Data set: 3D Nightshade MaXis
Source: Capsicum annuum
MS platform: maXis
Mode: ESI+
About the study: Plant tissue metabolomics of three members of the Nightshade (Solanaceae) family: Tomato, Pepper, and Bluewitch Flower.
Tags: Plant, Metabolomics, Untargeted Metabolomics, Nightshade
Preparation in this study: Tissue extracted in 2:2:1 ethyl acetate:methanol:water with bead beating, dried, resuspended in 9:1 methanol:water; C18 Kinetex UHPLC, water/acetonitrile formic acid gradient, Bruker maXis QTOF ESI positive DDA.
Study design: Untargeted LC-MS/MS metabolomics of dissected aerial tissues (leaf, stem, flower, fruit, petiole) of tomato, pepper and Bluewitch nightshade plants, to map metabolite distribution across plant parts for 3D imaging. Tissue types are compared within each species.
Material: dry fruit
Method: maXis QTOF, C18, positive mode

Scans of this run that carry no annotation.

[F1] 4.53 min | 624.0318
393.9687 : 5 | 475.9930 : 6 | 477.9875 : 7 | 540.0056 : 16
622.0294 : 100

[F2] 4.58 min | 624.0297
415.9708 : 4 | 455.9849 : 4 | 475.9900 : 5 | 477.9889 : 6
540.0044 : 18 | 558.0131 : 5 | 622.0283 : 100

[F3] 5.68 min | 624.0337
393.9703 : 4 | 475.9912 : 5 | 477.9899 : 7 | 540.0059 : 14
558.0172 : 5 | 622.0294 : 100

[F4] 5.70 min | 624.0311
393.9704 : 5 | 455.9861 : 4 | 475.9927 : 4 | 477.9899 : 6
540.0042 : 17 | 558.0176 : 7 | 622.0296 : 100

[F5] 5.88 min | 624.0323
475.9919 : 6 | 477.9857 : 6 | 540.0046 : 15 | 558.0163 : 6
622.0296 : 100 | 624.0345 : 4

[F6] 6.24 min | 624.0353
393.9691 : 6 | 455.9837 : 5 | 477.9893 : 7 | 540.0058 : 19
558.0178 : 5 | 622.0295 : 100

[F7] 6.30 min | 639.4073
553.2882 : 3 | 639.4064 : 100

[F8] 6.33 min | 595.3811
301.0703 : 3 | 595.3797 : 100

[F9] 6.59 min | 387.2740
225.2224 : 4 | 385.2907 : 100

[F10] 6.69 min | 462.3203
145.0274 : 22 | 177.0546 : 100 | 178.0576 : 12

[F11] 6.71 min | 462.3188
145.0268 : 26 | 177.0534 : 100 | 178.0574 : 12 | 179.0595 : 5
195.0634 : 7 | 208.1327 : 6 | 226.2526 : 6 | 268.2599 : 6
290.1360 : 8 | 350.1573 : 11 | 402.2597 : 9

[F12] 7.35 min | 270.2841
102.0917 : 1 | 116.1068 : 1 | 158.1543 : 1 | 200.2005 : 1
214.2143 : 1 | 226.2527 : 2 | 228.2329 : 1 | 228.2681 : 4
229.2719 : 1 | 270.2825 : 100
